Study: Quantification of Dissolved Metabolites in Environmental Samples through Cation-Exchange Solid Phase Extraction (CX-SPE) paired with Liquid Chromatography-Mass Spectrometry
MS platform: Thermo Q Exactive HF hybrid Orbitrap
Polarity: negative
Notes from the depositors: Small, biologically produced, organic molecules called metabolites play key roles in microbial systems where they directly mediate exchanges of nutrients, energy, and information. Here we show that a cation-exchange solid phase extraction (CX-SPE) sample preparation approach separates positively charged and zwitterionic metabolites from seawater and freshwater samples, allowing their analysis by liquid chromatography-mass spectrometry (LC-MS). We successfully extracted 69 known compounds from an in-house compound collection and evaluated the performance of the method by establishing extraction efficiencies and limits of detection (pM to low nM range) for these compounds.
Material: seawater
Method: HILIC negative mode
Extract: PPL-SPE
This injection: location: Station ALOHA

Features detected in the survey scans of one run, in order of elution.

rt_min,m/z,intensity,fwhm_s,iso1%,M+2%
11.76,242.068,4.0e4,11,-,-
11.78,313.932,7.9e4,60,-,-
11.82,139.032,4.3e4,48,-,-
11.84,234.922,1.1e5,55,-,-
11.84,61.027,7.1e4,15,-,-
11.84,61.004,4.3e4,24,-,-
11.86,101.060,1.2e5,169,-,-
11.86,353.150,7.6e4,11,-,-
11.86,78.958,4.9e4,30,-,-
11.88,114.935,1.3e5,25,-,-
11.88,235.954,1.1e5,136,-,-
11.88,125.899,7.0e4,22,-,-
11.88,299.078,4.4e4,39,-,-
11.88,350.870,3.8e4,54,-,-
11.91,156.944,1.6e5,65,-,-
11.92,61.001,2.3e5,9,-,-
11.92,258.922,4.2e4,63,-,-
11.94,205.018,4.6e4,12,-,-
11.96,61.017,1.4e5,20,-,-
11.96,61.010,4.2e4,28,-,-
11.96,141.066,4.1e4,46,-,-
11.99,227.309,3.9e4,24,-,-
12.04,155.946,2.2e5,156,15,-
12.04,212.017,5.2e4,32,-,-
12.07,94.997,4.9e4,41,-,-
12.09,341.110,1.1e5,61,-,-
12.09,234.933,6.6e4,62,-,-
12.09,78.973,6.3e4,31,-,-
12.09,94.996,5.4e4,63,-,-
12.09,136.991,4.2e4,33,-,-
12.09,95.984,3.9e4,11,-,-
12.11,152.035,5.6e4,27,-,-
12.11,112.014,3.8e4,16,-,-
12.12,135.019,3.8e4,37,-,-
12.14,94.040,4.8e4,35,-,-
12.14,121.059,3.9e4,17,-,-
12.15,161.046,1.8e5,38,-,-
12.15,121.040,1.6e5,10,-,-
12.15,139.006,1.3e5,6,-,-
12.15,69.008,1.1e5,23,-,-
12.15,164.046,1.0e5,6,-,-
12.15,191.057,9.8e4,6,-,-
12.15,104.024,8.0e4,6,-,-
12.15,160.062,7.9e4,14,-,-
12.15,125.899,7.5e4,25,-,-
12.15,76.987,6.6e4,6,-,-
12.15,79.029,6.4e4,28,-,-
12.15,115.014,5.8e4,6,-,-
12.15,132.029,5.4e4,67,-,-
12.15,132.020,5.0e4,17,-,-
12.15,108.032,4.5e4,27,-,-
12.15,148.062,4.3e4,18,-,-
12.15,230.068,3.8e4,32,-,-
12.17,114.935,1.1e5,19,-,-
12.17,281.249,6.5e4,45,-,-
12.17,440.861,4.2e4,14,-,-
12.19,339.905,6.1e4,9,-,-
12.19,168.041,3.9e4,12,-,-
12.20,216.922,5.2e4,55,-,-
12.20,217.035,5.2e4,27,-,-
12.20,300.905,4.8e4,107,-,-
12.22,259.013,5.8e4,13,-,-
12.27,116.928,2.6e5,7,-,-
12.27,194.906,2.0e5,6,-,-
12.27,159.029,1.2e5,17,-,-
12.27,200.057,8.9e4,28,-,-
12.27,117.928,3.8e4,6,-,-
12.30,80.974,4.3e4,12,-,-
12.30,223.074,4.1e4,48,-,-
12.30,61.009,4.1e4,28,-,-
12.32,181.014,6.5e4,21,-,-
12.33,139.006,1.2e5,29,-,-
12.33,187.024,6.1e4,14,-,-
12.33,94.962,4.3e4,32,-,-
12.35,343.995,3.8e4,12,-,-
12.37,108.039,1.2e5,19,-,-
12.37,211.074,6.1e4,14,-,-
12.37,87.019,5.4e4,27,-,-
12.37,95.060,5.3e4,31,-,-
12.37,147.056,4.3e4,24,-,-
12.37,124.059,3.8e4,8,-,-
12.40,125.035,1.4e5,33,-,-
12.40,132.867,9.5e4,82,-,-
12.40,61.027,7.3e4,14,-,-
12.40,322.887,6.0e4,67,-,-
12.40,212.134,4.7e4,12,-,-
12.40,141.030,3.9e4,33,-,-
12.40,180.926,3.9e4,36,-,-
12.40,207.088,3.7e4,31,-,-
12.42,176.046,5.1e4,19,-,-
12.42,192.077,3.9e4,25,-,-
12.43,166.014,5.1e4,13,-,-
12.43,182.047,4.5e4,30,-,-
12.45,90.970,1.0e5,100,-,-
12.45,186.041,7.1e4,12,-,-
12.45,123.008,6.6e4,14,-,-
12.45,197.057,4.2e4,9,-,-
12.45,227.312,3.9e4,33,-,-
12.47,189.040,8.8e4,23,-,-
12.47,251.105,4.7e4,30,-,-
12.47,224.094,4.5e4,47,-,-
12.50,141.019,4.3e4,8,-,-
12.52,171.102,3.9e4,20,-,-
12.53,212.016,5.3e4,36,-,-
12.53,127.896,4.0e4,148,-,-
12.55,224.056,4.7e4,16,-,-
12.55,125.023,4.3e4,19,-,-
12.55,228.051,4.1e4,104,-,-
12.57,61.001,2.2e5,4,-,-
12.58,125.035,1.3e5,7,-,-
12.58,72.008,6.4e4,65,-,-
12.58,212.133,5.6e4,70,-,-
12.60,196.063,9.0e4,8,-,-
12.60,166.062,7.5e4,9,-,-
12.60,94.040,4.5e4,10,-,-
12.60,126.030,4.4e4,77,-,-
12.60,135.019,4.3e4,27,-,-
12.60,132.039,4.2e4,18,-,-
12.60,160.070,4.1e4,20,-,-
12.60,97.003,4.1e4,36,-,-
12.61,481.096,8.7e4,10,-,-
12.61,136.862,4.4e4,21,-,-
12.61,78.973,4.3e4,81,-,-
12.63,391.124,1.6e5,13,-,-
12.63,397.114,8.3e4,13,-,-
12.63,172.051,4.7e4,80,-,-
12.63,381.204,4.0e4,68,-,-
12.65,116.024,1.4e5,21,-,-
12.65,125.035,1.4e5,8,-,-
12.65,76.003,8.4e4,7,-,-
12.65,94.004,8.3e4,9,-,-
12.65,201.040,8.0e4,10,-,-
12.65,112.985,7.2e4,67,-,-
12.65,230.105,7.0e4,25,-,-
12.65,76.987,6.0e4,16,-,-
12.65,415.142,5.7e4,9,-,-
12.65,187.081,4.4e4,29,-,-
12.65,374.129,3.8e4,11,-,-
12.65,227.310,3.8e4,22,-,-
12.65,168.077,3.8e4,19,-,-
12.66,129.018,8.0e4,25,-,-
12.66,175.024,7.7e4,42,-,-
12.66,117.045,5.3e4,40,-,-
12.66,113.023,4.9e4,42,-,-
12.66,232.084,4.4e4,25,-,-
12.66,148.062,3.8e4,26,-,-
12.68,388.123,6.6e4,13,-,-
12.70,96.056,1.6e5,80,-,-
12.70,177.040,8.0e4,56,-,-
12.70,61.036,5.9e4,10,-,-
12.70,155.035,5.7e4,19,-,-
12.70,351.143,4.1e4,10,-,-
12.71,399.155,4.0e4,13,-,-
12.73,61.004,3.8e4,7,-,-
12.75,143.026,5.1e4,9,-,-
12.76,120.037,1.5e5,8,-,-
12.76,61.017,1.5e5,14,-,-
12.76,102.027,1.3e5,10,-,-
12.76,232.991,4.3e4,7,-,-
12.78,192.998,9.4e4,10,-,-
12.78,231.051,3.8e4,17,-,-
12.79,89.013,1.3e5,47,-,-
12.79,135.067,8.9e4,8,-,-
12.79,170.009,6.9e4,11,-,-
12.79,143.035,5.5e4,24,-,-
12.79,164.065,4.9e4,16,-,-
12.79,170.046,4.8e4,18,-,-
12.79,218.068,4.4e4,46,-,-
12.81,93.045,4.0e4,43,-,-
12.83,158.016,3.8e4,25,-,-
12.88,139.006,1.1e5,16,-,-
12.88,61.018,8.9e4,7,-,-
12.88,109.941,6.2e4,167,-,-
12.88,61.010,4.6e4,30,-,-
12.89,440.861,4.8e4,11,-,-
12.89,121.059,3.7e4,18,-,-
12.89,94.963,3.7e4,22,-,-
12.91,196.025,3.7e4,13,-,-
12.92,251.106,3.8e4,17,-,-
12.94,246.057,3.7e4,45,-,-
12.97,182.009,5.0e4,37,-,-
12.99,310.878,7.0e4,104,-,-
13.01,145.014,5.3e4,17,-,-
13.02,210.041,2.5e5,10,11,-
13.02,138.940,4.3e4,31,-,-
13.04,166.062,7.8e4,14,-,-
13.04,115.029,5.4e4,5,-,-
13.04,240.089,4.1e4,64,-,-
13.06,92.050,1.7e5,282,-,-
13.06,139.006,1.2e5,10,-,-
13.06,227.314,3.9e4,34,-,-
13.07,92.927,4.4e4,75,-,-
13.07,250.037,4.2e4,68,-,-
13.09,114.935,1.0e5,36,-,-
13.12,294.904,2.1e5,108,-,-
13.12,61.005,4.0e4,10,-,-
13.12,201.089,3.8e4,15,-,-
13.15,139.006,9.5e4,9,-,-
13.15,240.901,9.0e4,8,-,-
13.15,350.870,5.0e4,72,-,-
